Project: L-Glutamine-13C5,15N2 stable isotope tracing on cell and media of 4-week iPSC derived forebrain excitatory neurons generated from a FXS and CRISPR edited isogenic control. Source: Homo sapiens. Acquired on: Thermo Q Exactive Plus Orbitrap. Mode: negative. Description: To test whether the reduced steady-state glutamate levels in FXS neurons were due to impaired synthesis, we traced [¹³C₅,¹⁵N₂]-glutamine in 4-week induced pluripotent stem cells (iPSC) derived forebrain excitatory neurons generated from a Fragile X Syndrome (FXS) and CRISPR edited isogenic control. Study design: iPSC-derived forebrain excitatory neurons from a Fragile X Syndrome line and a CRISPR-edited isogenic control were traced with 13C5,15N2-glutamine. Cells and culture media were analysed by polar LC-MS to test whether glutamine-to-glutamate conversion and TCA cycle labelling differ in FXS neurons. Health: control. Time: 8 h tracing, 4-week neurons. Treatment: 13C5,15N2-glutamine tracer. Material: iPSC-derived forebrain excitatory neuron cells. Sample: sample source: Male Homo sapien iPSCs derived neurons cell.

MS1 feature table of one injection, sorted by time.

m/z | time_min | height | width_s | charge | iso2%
159.029 | 8.08 | 6.9e5 | 34 | - | -
161.082 | 8.08 | 6.8e5 | 21 | - | -
96.055 | 8.08 | 6.8e5 | 46 | - | -
176.082 | 8.08 | 6.5e5 | 6 | - | -
200.057 | 8.08 | 6.3e5 | 7 | - | -
155.035 | 8.08 | 6.2e5 | 6 | - | -
203.093 | 8.08 | 6.2e5 | 7 | - | -
178.061 | 8.08 | 6.2e5 | 20 | - | -
199.062 | 8.08 | 6.1e5 | 7 | - | -
158.071 | 8.08 | 6.1e5 | 7 | - | -
205.073 | 8.08 | 6.0e5 | 7 | - | -
241.084 | 8.08 | 6.0e5 | 3 | - | -
255.100 | 8.08 | 5.9e5 | 4 | - | -
110.024 | 8.08 | 5.8e5 | 68 | - | -
94.029 | 8.08 | 5.5e5 | 68 | - | -
229.084 | 8.08 | 5.5e5 | 6 | - | -
182.047 | 8.08 | 5.1e5 | 6 | - | -
158.035 | 8.08 | 5.0e5 | 7 | - | -
114.018 | 8.08 | 4.9e5 | 80 | - | -
172.051 | 8.08 | 4.9e5 | 7 | - | -
162.078 | 8.08 | 4.9e5 | 33 | - | -
165.077 | 8.08 | 4.9e5 | 33 | - | -
152.065 | 8.08 | 4.8e5 | 4 | - | -
191.093 | 8.08 | 4.8e5 | 31 | - | -
176.046 | 8.08 | 4.7e5 | 8 | - | -
232.084 | 8.08 | 4.7e5 | 10 | - | -
164.082 | 8.08 | 4.7e5 | 44 | - | -
199.073 | 8.08 | 4.6e5 | 6 | - | -
185.046 | 8.08 | 4.5e5 | 16 | - | -
230.105 | 8.08 | 4.5e5 | 6 | - | -
188.094 | 8.08 | 4.4e5 | 6 | - | -
230.068 | 8.08 | 4.4e5 | 3 | - | -
239.105 | 8.08 | 4.4e5 | 5 | - | -
242.105 | 8.08 | 4.2e5 | 5 | - | -
110.043 | 8.08 | 4.2e5 | 47 | - | -
170.046 | 8.08 | 4.1e5 | 6 | - | -
180.077 | 8.08 | 3.9e5 | 6 | - | -
219.088 | 8.08 | 3.9e5 | 6 | - | -
115.029 | 8.08 | 3.9e5 | 7 | - | -
190.062 | 8.08 | 3.8e5 | 7 | - | -
267.100 | 8.08 | 3.8e5 | 4 | - | -
197.083 | 8.08 | 3.8e5 | 4 | - | -
212.057 | 8.08 | 3.7e5 | 6 | - | -
269.116 | 8.08 | 3.7e5 | 4 | - | -
220.084 | 8.08 | 3.6e5 | 4 | - | -
244.084 | 8.08 | 3.5e5 | 14 | - | -
251.105 | 8.08 | 3.5e5 | 4 | - | -
149.035 | 8.08 | 3.4e5 | 18 | - | -
223.074 | 8.08 | 3.3e5 | 6 | - | -
271.096 | 8.08 | 3.3e5 | 3 | - | -
117.045 | 8.08 | 3.2e5 | 41 | - | -
227.105 | 8.08 | 3.1e5 | 7 | - | -
213.078 | 8.08 | 3.1e5 | 7 | - | -
215.068 | 8.08 | 3.0e5 | 14 | - | -
231.100 | 8.08 | 3.0e5 | 3 | - | -
257.116 | 8.08 | 2.8e5 | 4 | - | -
238.073 | 8.08 | 2.8e5 | 3 | - | -
95.060 | 8.08 | 2.7e5 | 10 | - | -
282.111 | 8.08 | 2.7e5 | 4 | - | -
150.022 | 8.08 | 2.5e5 | 7 | - | -
222.078 | 8.08 | 2.5e5 | 4 | - | -
273.111 | 8.08 | 2.5e5 | 3 | - | -
217.084 | 8.08 | 2.5e5 | 7 | - | -
207.088 | 8.08 | 2.5e5 | 21 | - | -
330.121 | 8.08 | 2.5e5 | 7 | - | -
221.068 | 8.08 | 2.4e5 | 3 | - | -
253.121 | 8.08 | 2.3e5 | 3 | - | -
278.116 | 8.08 | 2.2e5 | 3 | - | -
283.095 | 8.08 | 2.2e5 | 4 | - | -
207.051 | 8.08 | 2.1e5 | 34 | - | -
257.079 | 8.08 | 2.1e5 | 7 | - | -
258.100 | 8.08 | 2.1e5 | 3 | - | -
231.089 | 8.08 | 2.1e5 | 6 | - | -
206.068 | 8.08 | 1.9e5 | 13 | - | -
281.116 | 8.08 | 1.9e5 | 4 | - | -
137.071 | 8.08 | 1.8e5 | 11 | - | -
227.094 | 8.08 | 1.7e5 | 4 | - | -
256.084 | 8.08 | 1.7e5 | 4 | - | -
252.089 | 8.08 | 1.7e5 | 3 | - | -
270.111 | 8.08 | 1.7e5 | 3 | - | -
245.116 | 8.08 | 1.6e5 | 3 | - | -
244.120 | 8.08 | 1.6e5 | 6 | - | -
280.096 | 8.08 | 1.6e5 | 4 | - | -
381.085 | 8.08 | 1.4e5 | 17 | - | -
238.109 | 8.08 | 1.4e5 | 4 | - | -
256.096 | 8.08 | 1.4e5 | 3 | - | -
243.100 | 8.08 | 5.6e5 | 5 | - | -
226.073 | 8.08 | 4.5e5 | 5 | - | -
229.073 | 8.08 | 1.9e5 | 4 | - | -
226.110 | 8.08 | 1.9e5 | 6 | - | -
517.174 | 8.08 | 1.5e5 | 14 | - | -
260.079 | 8.08 | 1.4e5 | 6 | - | -
174.067 | 8.10 | 7.2e5 | 7 | - | -
166.061 | 8.10 | 6.6e5 | 20 | - | -
119.060 | 8.10 | 6.4e5 | 16 | - | -
120.019 | 8.10 | 6.3e5 | 31 | - | -
142.040 | 8.10 | 6.1e5 | 6 | - | -
169.051 | 8.10 | 5.7e5 | 7 | - | -
382.104 | 8.10 | 5.4e5 | 14 | - | -
135.030 | 8.10 | 5.0e5 | 8 | - | -
212.094 | 8.10 | 4.8e5 | 7 | - | -
127.050 | 8.10 | 4.8e5 | 21 | - | -
240.089 | 8.10 | 4.7e5 | 4 | - | -
203.057 | 8.10 | 4.7e5 | 7 | - | -
193.073 | 8.10 | 4.7e5 | 8 | - | -
192.077 | 8.10 | 3.5e5 | 14 | - | -
189.041 | 8.10 | 3.3e5 | 13 | - | -
252.100 | 8.10 | 3.3e5 | 5 | - | -
168.041 | 8.10 | 2.9e5 | 13 | - | -
264.100 | 8.10 | 2.8e5 | 4 | - | -
259.095 | 8.10 | 2.8e5 | 4 | - | -
227.068 | 8.10 | 2.5e5 | 4 | - | -
226.084 | 8.10 | 2.4e5 | 4 | - | -
240.100 | 8.10 | 2.2e5 | 4 | - | -
149.082 | 8.10 | 2.1e5 | 7 | - | -
286.061 | 8.10 | 2.0e5 | 8 | - | -
294.112 | 8.10 | 2.0e5 | 6 | - | -
296.127 | 8.10 | 1.9e5 | 3 | - | -
216.052 | 8.10 | 1.7e5 | 6 | - | -
250.085 | 8.10 | 1.7e5 | 12 | - | -
234.063 | 8.10 | 1.4e5 | 3 | - | -
256.121 | 8.10 | 1.3e5 | 4 | - | -
416.142 | 8.10 | 6.8e5 | 8 | 1 | -
411.199 | 8.10 | 4.2e5 | 13 | 1 | -
495.165 | 8.10 | 9.4e4 | 7 | - | -
489.189 | 8.12 | 7.6e5 | 10 | 1 | -
154.076 | 8.12 | 7.5e5 | 7 | - | -
150.078 | 8.12 | 4.3e5 | 14 | - | -
551.211 | 8.12 | 3.4e5 | 9 | - | -
559.197 | 8.12 | 2.5e5 | 8 | - | -
439.140 | 8.12 | 2.4e5 | 8 | - | -
331.133 | 8.12 | 1.9e5 | 8 | - | -
423.131 | 8.12 | 1.8e5 | 8 | - | -
325.125 | 8.12 | 1.8e5 | 4 | - | -
271.069 | 8.12 | 1.4e5 | 4 | - | -
419.184 | 8.12 | 1.0e5 | 11 | - | -
504.164 | 8.12 | 9.3e4 | 7 | - | -
325.053 | 8.12 | 8.9e4 | 7 | - | -
424.127 | 8.13 | 6.0e5 | 10 | 1 | -
599.249 | 8.13 | 2.2e5 | 11 | 1 | -
573.193 | 8.13 | 1.3e5 | 8 | - | -
146.058 | 8.15 | 7.0e5 | 13 | - | -
241.121 | 8.15 | 1.2e5 | 4 | - | -
278.091 | 8.15 | 1.1e5 | 8 | - | -
380.137 | 8.15 | 1.0e5 | 7 | - | -
107.078 | 8.17 | 6.6e5 | 11 | - | -
192.087 | 8.17 | 6.0e5 | 25 | - | -
237.081 | 8.17 | 5.8e5 | 16 | - | -
176.056 | 8.17 | 5.2e5 | 33 | - | -
116.050 | 8.17 | 4.9e5 | 14 | - | -
564.279 | 8.17 | 3.9e5 | 8 | 1 | -
133.045 | 8.17 | 3.1e5 | 14 | - | -
603.204 | 8.17 | 2.9e5 | 9 | 1 | -
156.066 | 8.17 | 1.8e5 | 24 | - | -
105.050 | 8.17 | 1.5e5 | 11 | - | -
589.208 | 8.18 | 5.4e5 | 10 | 1 | 5
384.055 | 8.18 | 2.7e5 | 10 | - | -
588.211 | 8.18 | 1.8e5 | 10 | - | -
678.294 | 8.18 | 1.1e5 | 10 | 1 | -
132.045 | 8.19 | 4.0e5 | 16 | - | -
152.059 | 8.19 | 3.3e5 | 8 | - | -
96.044 | 8.19 | 2.9e5 | 24 | - | -
107.037 | 8.19 | 2.8e5 | 7 | - | -
102.055 | 8.19 | 2.7e5 | 39 | - | -
94.040 | 8.19 | 2.4e5 | 6 | - | -
133.064 | 8.19 | 2.4e5 | 16 | - | -
109.003 | 8.19 | 2.2e5 | 6 | - | -
153.078 | 8.19 | 1.5e5 | 7 | - | -
502.197 | 8.19 | 1.2e5 | 11 | - | -
410.148 | 8.19 | 1.2e5 | 11 | - | -
340.122 | 8.19 | 1.1e5 | 8 | - | -
343.108 | 8.19 | 1.0e5 | 10 | - | -
453.142 | 8.20 | 4.5e5 | 10 | - | -
473.163 | 8.20 | 2.2e5 | 17 | - | -
174.054 | 8.22 | 6.2e5 | 24 | - | -
152.066 | 8.22 | 6.1e5 | 9 | - | -
84.044 | 8.22 | 4.7e5 | 16 | - | -
147.042 | 8.22 | 3.4e5 | 14 | - | -
305.153 | 8.22 | 2.4e5 | 10 | - | -
89.055 | 8.22 | 1.9e5 | 16 | - | -
389.158 | 8.22 | 1.8e5 | 10 | - | -
480.203 | 8.22 | 1.5e5 | 14 | - | -
511.159 | 8.22 | 1.3e5 | 11 | - | -
274.075 | 8.22 | 9.2e4 | 8 | - | -
126.055 | 8.24 | 2.7e5 | 14 | - | -
103.034 | 8.24 | 2.7e5 | 26 | - | -
138.055 | 8.24 | 2.2e5 | 16 | - | -
144.066 | 8.24 | 1.9e5 | 18 | - | -
180.067 | 8.24 | 1.8e5 | 11 | - | -
140.034 | 8.24 | 1.4e5 | 6 | - | -
240.100 | 8.24 | 1.3e5 | 6 | - | -
103.047 | 8.24 | 1.3e5 | 18 | - | -
215.010 | 8.24 | 9.1e4 | 10 | - | -
264.073 | 8.24 | 9.0e4 | 10 | - | -
656.243 | 8.25 | 1.9e5 | 13 | 1 | -
250.085 | 8.25 | 9.6e4 | 6 | - | -
441.151 | 8.27 | 7.3e5 | 13 | 1 | -
411.140 | 8.27 | 3.2e5 | 17 | - | -
541.170 | 8.27 | 2.7e5 | 9 | - | -
266.103 | 8.27 | 2.6e5 | 14 | - | -
